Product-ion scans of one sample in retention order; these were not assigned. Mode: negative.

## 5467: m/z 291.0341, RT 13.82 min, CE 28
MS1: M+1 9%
m=112.9860 h=100 / m=68.9947 h=29 / m=207.2524 h=5 / m=282.9493 h=4 / m=83.9704 h=4 / m=68.0180 h=4

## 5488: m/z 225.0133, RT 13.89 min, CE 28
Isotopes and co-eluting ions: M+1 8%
m=112.9860 h=100 / m=68.9949 h=33 / m=181.1224 h=3

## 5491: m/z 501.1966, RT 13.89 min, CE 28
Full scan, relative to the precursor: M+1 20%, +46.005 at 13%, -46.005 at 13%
m=112.9859 h=100 / m=68.9949 h=35 / m=215.8439 h=15 / m=248.0904 h=8 / m=300.9614 h=8 / m=215.8221 h=7 / m=61.9885 h=7 / m=87.0089 h=6 / m=100.9351 h=6 / m=232.7554 h=6 / m=203.0170 h=6 / m=177.9549 h=5

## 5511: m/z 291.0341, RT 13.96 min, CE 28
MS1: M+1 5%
m=112.9859 h=100 / m=68.9949 h=34 / m=217.2450 h=10 / m=123.8432 h=5 / m=195.9421 h=5

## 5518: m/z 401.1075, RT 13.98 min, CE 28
m=112.9859 h=100 / m=68.9947 h=37 / m=217.2459 h=15 / m=87.0088 h=13 / m=155.1548 h=8 / m=119.1605 h=7 / m=66.8961 h=7 / m=135.0685 h=7

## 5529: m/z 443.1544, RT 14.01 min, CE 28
m=112.9860 h=100 / m=68.9949 h=35 / m=217.2565 h=12 / m=193.0196 h=8 / m=129.0545 h=7 / m=300.9587 h=7 / m=408.7840 h=6 / m=115.0145 h=6

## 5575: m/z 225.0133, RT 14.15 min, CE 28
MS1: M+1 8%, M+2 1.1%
m=112.9860 h=100 / m=68.9949 h=34 / m=137.0976 h=3

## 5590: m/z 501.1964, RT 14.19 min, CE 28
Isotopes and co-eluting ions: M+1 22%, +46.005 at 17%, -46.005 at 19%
m=112.9859 h=100 / m=68.9949 h=32 / m=217.2601 h=8 / m=61.9883 h=7 / m=237.2673 h=6 / m=87.0088 h=6 / m=242.7546 h=5 / m=80.9176 h=5 / m=328.0236 h=5

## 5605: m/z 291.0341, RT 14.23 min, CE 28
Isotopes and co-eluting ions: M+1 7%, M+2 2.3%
m=112.9860 h=100 / m=68.9950 h=29 / m=217.2469 h=7 / m=97.0667 h=4

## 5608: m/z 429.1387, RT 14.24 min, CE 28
m=112.9861 h=100 / m=68.9951 h=26 / m=217.2595 h=14 / m=87.0091 h=9 / m=255.9212 h=8 / m=346.3125 h=8

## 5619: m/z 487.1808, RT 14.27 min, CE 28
m=112.9860 h=100 / m=68.9948 h=40 / m=217.2569 h=13 / m=61.9881 h=10 / m=385.3669 h=8 / m=224.9596 h=8 / m=68.0106 h=7 / m=87.0082 h=7 / m=54.9410 h=7 / m=251.7484 h=6

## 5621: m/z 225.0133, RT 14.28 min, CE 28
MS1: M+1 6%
m=112.9860 h=100 / m=68.9949 h=29 / m=137.0968 h=3

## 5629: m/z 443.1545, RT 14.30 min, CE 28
m=112.9859 h=100 / m=68.9950 h=33 / m=217.2492 h=9 / m=87.0088 h=8 / m=429.0349 h=7 / m=300.9792 h=7 / m=206.1953 h=7 / m=127.9316 h=7

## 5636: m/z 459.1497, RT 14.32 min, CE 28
m=112.9859 h=100 / m=68.9950 h=36 / m=213.1973 h=36 / m=300.9697 h=21 / m=63.9265 h=8 / m=58.9967 h=7 / m=454.3874 h=7 / m=159.9635 h=7

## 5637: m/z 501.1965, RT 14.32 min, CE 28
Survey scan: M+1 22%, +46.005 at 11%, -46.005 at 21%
m=112.9859 h=100 / m=68.9950 h=45 / m=217.2496 h=11 / m=300.9547 h=8 / m=61.9880 h=7

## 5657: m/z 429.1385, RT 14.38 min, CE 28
m=112.9860 h=100 / m=68.9950 h=35 / m=214.1321 h=29 / m=300.9678 h=15 / m=87.0090 h=8 / m=117.0380 h=8 / m=187.0144 h=7 / m=61.9881 h=7 / m=53.0440 h=6

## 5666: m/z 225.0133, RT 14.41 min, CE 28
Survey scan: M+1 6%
m=112.9860 h=100 / m=68.9949 h=32 / m=214.2480 h=4

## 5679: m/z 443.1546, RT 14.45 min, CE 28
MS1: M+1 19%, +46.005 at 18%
m=112.9859 h=100 / m=68.9948 h=34 / m=300.9763 h=11 / m=213.2628 h=9 / m=169.9059 h=6 / m=228.9662 h=6 / m=55.0007 h=5

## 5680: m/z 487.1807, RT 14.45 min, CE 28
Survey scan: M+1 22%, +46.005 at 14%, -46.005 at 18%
m=112.9860 h=100 / m=68.9949 h=41 / m=217.2641 h=12 / m=61.9886 h=8 / m=470.2807 h=8 / m=300.9527 h=8 / m=87.0087 h=8 / m=140.0801 h=7 / m=66.0992 h=7 / m=73.9873 h=7

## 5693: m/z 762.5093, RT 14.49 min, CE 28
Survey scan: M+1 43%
m=255.2333 h=100 / m=762.5165 h=90 / m=327.2335 h=61 / m=112.9859 h=52 / m=61.9883 h=37 / m=217.2620 h=25 / m=340.0527 h=20 / m=217.2418 h=19 / m=255.2074 h=17 / m=216.0875 h=17 / m=471.1645 h=17 / m=175.2266 h=16 / m=403.0040 h=16

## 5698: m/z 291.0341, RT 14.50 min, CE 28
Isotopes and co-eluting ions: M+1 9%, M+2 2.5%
m=112.9860 h=100 / m=68.9949 h=25 / m=217.2527 h=5 / m=232.9007 h=4 / m=108.1253 h=4 / m=99.0559 h=4 / m=142.9711 h=3 / m=82.9954 h=3 / m=59.0142 h=3

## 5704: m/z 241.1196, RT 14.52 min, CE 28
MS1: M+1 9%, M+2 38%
m=197.1547 h=100 / m=87.0088 h=66 / m=197.1188 h=65 / m=217.2408 h=51 / m=59.0141 h=40 / m=150.9165 h=39 / m=179.1436 h=33

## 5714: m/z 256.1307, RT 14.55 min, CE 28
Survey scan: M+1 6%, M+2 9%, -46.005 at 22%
m=125.0727 h=100 / m=216.9942 h=61 / m=87.0088 h=37 / m=67.0297 h=34 / m=153.0914 h=32

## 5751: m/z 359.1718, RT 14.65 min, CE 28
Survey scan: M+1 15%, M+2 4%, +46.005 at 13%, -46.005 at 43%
m=313.1669 h=100 / m=59.0141 h=89 / m=359.1682 h=88 / m=217.2495 h=76 / m=207.1393 h=58 / m=207.8056 h=57 / m=126.0613 h=56

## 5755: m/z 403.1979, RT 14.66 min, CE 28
m=215.7677 h=100 / m=215.7485 h=71 / m=130.9170 h=70 / m=135.9549 h=67 / m=59.0142 h=56

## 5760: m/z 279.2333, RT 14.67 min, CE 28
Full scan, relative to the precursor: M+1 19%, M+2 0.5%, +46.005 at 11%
m=279.2334 h=100 / m=279.1596 h=1 / m=279.3053 h=1

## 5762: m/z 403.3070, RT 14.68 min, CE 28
m=300.9560 h=100 / m=215.3964 h=95 / m=215.4157 h=69 / m=227.3120 h=61 / m=299.9995 h=61 / m=193.4482 h=60 / m=56.3107 h=56 / m=62.7387 h=54 / m=106.2765 h=51

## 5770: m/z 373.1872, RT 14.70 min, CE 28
m=216.7850 h=100 / m=327.2305 h=75 / m=193.0410 h=65 / m=240.9440 h=57 / m=300.9737 h=55 / m=100.9807 h=51 / m=126.1037 h=48

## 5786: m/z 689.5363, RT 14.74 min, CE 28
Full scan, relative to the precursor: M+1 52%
m=300.9639 h=100 / m=302.3535 h=58 / m=329.3945 h=54 / m=72.9005 h=44

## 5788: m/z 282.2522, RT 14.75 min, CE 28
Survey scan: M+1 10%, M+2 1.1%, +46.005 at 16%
m=282.2524 h=100 / m=214.8673 h=3 / m=157.0892 h=1 / m=55.8965 h=1 / m=50.9615 h=1

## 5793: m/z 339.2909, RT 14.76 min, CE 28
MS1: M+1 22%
m=339.2906 h=100 / m=83.0398 h=3

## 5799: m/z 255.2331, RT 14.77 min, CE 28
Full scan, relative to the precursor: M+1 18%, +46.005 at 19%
m=255.2330 h=100 / m=215.0260 h=1

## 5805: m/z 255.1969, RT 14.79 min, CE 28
m=255.2331 h=100 / m=255.1979 h=11 / m=255.1654 h=1 / m=255.1246 h=1 / m=255.2945 h=1

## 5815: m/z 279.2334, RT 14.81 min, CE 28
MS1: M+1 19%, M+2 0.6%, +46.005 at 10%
m=279.2335 h=100 / m=213.9372 h=1

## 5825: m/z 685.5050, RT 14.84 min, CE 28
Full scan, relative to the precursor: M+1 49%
m=217.6058 h=100 / m=127.0059 h=96 / m=106.2721 h=89 / m=163.0052 h=87 / m=117.9080 h=75

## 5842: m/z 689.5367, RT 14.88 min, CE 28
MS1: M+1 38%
m=215.8427 h=100 / m=300.9709 h=62 / m=601.0648 h=40 / m=358.3165 h=39 / m=391.4209 h=38 / m=81.9554 h=37 / m=86.9887 h=37 / m=188.0908 h=36

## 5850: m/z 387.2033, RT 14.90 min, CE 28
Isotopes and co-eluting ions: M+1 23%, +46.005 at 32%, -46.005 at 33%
m=387.2043 h=100 / m=76.0347 h=65 / m=57.0345 h=54 / m=150.9259 h=51 / m=97.0668 h=47

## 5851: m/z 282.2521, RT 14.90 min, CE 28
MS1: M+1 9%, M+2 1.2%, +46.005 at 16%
m=282.2526 h=100 / m=112.9855 h=1 / m=265.1830 h=1 / m=57.9123 h=1

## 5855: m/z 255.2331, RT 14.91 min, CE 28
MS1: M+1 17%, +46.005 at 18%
m=255.2331 h=100 / m=215.0207 h=1

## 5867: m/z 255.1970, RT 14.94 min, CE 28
m=255.2332 h=100 / m=255.1984 h=8 / m=255.1676 h=1 / m=255.3146 h=1 / m=255.1268 h=1

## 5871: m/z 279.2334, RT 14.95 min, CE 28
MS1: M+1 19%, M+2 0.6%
m=279.2335 h=100 / m=213.9526 h=1

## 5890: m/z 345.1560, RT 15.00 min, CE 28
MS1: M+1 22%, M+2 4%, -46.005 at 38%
m=345.1522 h=100 / m=87.0090 h=95 / m=97.0662 h=68 / m=99.0453 h=64 / m=299.1521 h=62 / m=79.0808 h=54 / m=299.1156 h=49 / m=116.9297 h=47 / m=54.9979 h=47

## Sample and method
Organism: Mus musculus
Instrument: Thermo Q Exactive HF hybrid Orbitrap
Medium: standard chow diet
Material: liver
Data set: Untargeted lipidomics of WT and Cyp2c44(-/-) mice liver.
